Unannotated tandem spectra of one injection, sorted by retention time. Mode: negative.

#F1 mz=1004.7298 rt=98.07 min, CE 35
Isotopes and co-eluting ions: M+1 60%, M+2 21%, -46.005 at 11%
968.676	100
806.565	4

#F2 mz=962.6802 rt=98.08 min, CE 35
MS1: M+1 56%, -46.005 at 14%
928.639	100
380.370	92
885.508	83
946.945	51
655.599	51
615.568	36
945.817	25
910.716	21
920.639	19
751.382	17
556.406	13
904.961	13
440.222	10

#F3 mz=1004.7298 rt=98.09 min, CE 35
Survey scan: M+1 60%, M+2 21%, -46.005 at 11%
968.702	100
970.649	53
969.892	12
806.781	11
875.895	8
808.665	6
985.982	5
790.613	4

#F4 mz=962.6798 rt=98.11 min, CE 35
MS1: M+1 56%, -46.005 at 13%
636.740	100
799.730	54
780.822	52
490.468	32
798.789	30
353.342	25
355.658	22
876.341	22
945.062	16
635.388	16
889.529	14
778.568	12
842.859	11
676.659	10
916.642	8
705.793	8

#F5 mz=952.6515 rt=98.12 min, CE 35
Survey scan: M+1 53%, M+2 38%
916.552	100

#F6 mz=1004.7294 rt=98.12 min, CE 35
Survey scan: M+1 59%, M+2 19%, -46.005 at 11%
968.563	100

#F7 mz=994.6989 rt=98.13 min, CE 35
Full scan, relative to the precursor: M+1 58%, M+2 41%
959.649	100
958.637	44
960.613	19

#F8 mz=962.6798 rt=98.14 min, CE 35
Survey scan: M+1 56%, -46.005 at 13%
920.375	100
879.771	87
875.248	69
619.368	54
377.184	43
413.288	35
890.243	32
712.204	26
946.731	24
918.309	24
868.626	21
904.968	17

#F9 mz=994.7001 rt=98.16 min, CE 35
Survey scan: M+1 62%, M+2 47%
959.612	100
958.646	42
960.614	24

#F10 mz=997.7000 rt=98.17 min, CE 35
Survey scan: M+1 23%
958.633	100
960.606	60
959.630	55
961.579	13

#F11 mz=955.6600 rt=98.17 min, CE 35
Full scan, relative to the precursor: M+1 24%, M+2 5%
917.636	100
916.587	83
918.612	46
919.658	28

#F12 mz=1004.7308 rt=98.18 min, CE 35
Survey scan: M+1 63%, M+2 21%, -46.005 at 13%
968.711	100
970.687	81
733.059	10
986.233	8
916.631	4

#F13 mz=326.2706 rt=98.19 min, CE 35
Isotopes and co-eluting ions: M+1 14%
115.931	100
307.327	41
169.058	14
183.060	5

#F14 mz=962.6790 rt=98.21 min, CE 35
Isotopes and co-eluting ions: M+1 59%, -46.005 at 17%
903.757	100
777.710	76
945.593	69
547.726	50
801.456	46
891.728	44
917.323	43
781.504	38
900.655	38
573.466	29
748.185	26
935.565	23
593.144	23
800.501	22
613.364	16
681.465	13
555.223	12

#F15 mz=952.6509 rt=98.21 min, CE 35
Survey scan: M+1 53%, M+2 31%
916.600	100
917.555	41

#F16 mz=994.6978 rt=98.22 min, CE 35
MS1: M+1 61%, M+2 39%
959.684	100
958.833	71
960.597	29
797.571	4

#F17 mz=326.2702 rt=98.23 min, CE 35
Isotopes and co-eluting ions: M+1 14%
115.965	100
307.318	28
308.329	10
169.145	7
183.018	6

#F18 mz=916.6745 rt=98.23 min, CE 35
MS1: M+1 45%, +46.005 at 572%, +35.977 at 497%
592.675	100
754.500	83
736.538	49
339.353	36
364.407	11
448.443	5
556.570	5

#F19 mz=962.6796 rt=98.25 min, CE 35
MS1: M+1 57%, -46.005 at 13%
919.568	100
926.635	91
946.310	47
638.055	41
775.794	40
783.427	25
490.190	19

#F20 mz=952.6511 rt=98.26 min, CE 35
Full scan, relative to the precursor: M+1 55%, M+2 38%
916.583	100
917.640	40

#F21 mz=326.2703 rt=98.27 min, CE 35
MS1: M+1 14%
115.975	100
282.305	28
307.304	23
308.308	8
182.969	6
169.068	5

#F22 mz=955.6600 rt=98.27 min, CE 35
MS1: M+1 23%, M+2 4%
917.589	100
916.564	75
918.590	45
919.548	22
737.516	5

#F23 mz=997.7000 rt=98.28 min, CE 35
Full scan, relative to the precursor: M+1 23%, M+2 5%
958.626	100
959.654	63
960.599	53
961.675	19

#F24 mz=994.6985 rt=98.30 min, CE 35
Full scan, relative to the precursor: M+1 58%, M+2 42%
958.591	100

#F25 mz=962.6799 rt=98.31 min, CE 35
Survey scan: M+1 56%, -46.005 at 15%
623.516	100
529.357	56
739.691	50
537.019	48
621.932	41
822.090	33
935.699	25
800.475	25
664.241	24
780.692	22

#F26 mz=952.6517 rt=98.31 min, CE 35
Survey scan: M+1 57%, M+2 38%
916.614	100
917.558	30

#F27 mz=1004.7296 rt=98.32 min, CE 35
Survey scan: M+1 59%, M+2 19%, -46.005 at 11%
969.587	100
843.699	4

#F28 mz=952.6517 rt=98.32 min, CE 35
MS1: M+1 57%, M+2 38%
917.618	100
916.588	56
918.568	26

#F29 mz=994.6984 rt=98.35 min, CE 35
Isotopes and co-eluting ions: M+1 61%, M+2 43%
958.676	100

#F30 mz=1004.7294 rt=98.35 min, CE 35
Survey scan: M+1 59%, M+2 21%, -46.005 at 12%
969.663	100
789.559	4

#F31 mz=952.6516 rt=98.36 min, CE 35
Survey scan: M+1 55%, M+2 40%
917.623	100
916.566	79
918.672	33

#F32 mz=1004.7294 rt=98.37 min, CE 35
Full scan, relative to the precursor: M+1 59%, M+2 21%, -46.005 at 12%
968.599	100
970.586	84
916.627	8
969.840	4
988.912	4

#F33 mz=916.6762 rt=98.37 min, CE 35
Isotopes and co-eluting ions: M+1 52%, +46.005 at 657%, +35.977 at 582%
754.601	100
592.675	90
736.466	60
339.409	45
556.951	6
574.762	5
634.689	5
544.712	4

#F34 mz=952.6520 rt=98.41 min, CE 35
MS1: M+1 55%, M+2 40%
917.632	100
916.702	65
918.579	28

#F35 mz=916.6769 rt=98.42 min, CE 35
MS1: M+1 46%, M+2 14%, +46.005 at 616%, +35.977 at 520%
592.584	100
754.553	88
736.525	52
339.399	30
364.423	8
574.708	6
556.646	6
544.765	5
634.450	4
735.816	4

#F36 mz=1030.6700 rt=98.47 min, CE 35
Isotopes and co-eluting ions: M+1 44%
760.054	100
956.527	63
691.519	32
954.989	30
992.082	25
969.836	25
671.734	22
991.119	21
971.118	19

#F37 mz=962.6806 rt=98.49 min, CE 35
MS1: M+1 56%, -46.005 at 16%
635.643	100
798.558	64
745.530	55
636.402	33
680.516	26
353.662	26
916.777	24
926.638	22
781.623	20
638.742	17
637.815	17
549.672	15
607.060	12
562.358	9
564.661	8

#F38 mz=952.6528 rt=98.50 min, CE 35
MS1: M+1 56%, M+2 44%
916.556	100

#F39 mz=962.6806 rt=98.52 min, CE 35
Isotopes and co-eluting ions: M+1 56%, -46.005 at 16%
928.032	100
808.598	46
634.490	38
773.661	31
928.676	30
946.109	8

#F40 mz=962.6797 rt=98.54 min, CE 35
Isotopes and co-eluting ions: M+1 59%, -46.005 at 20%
918.948	100
637.543	81
799.720	72
355.423	63
944.708	58
635.610	53
566.859	45
901.898	41
834.183	40
771.666	32
962.676	29
396.375	28
797.711	25
699.254	24
781.723	24
916.681	22
786.298	21
634.778	21
508.671	19
676.130	19
904.232	16
486.511	9
650.392	8

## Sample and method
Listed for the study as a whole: food metagenome, blank sample
MS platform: LTQ-FT (Thermo Fisher Scientific)
This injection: food: Cheese (Parmesan); organism: food metagenome
Data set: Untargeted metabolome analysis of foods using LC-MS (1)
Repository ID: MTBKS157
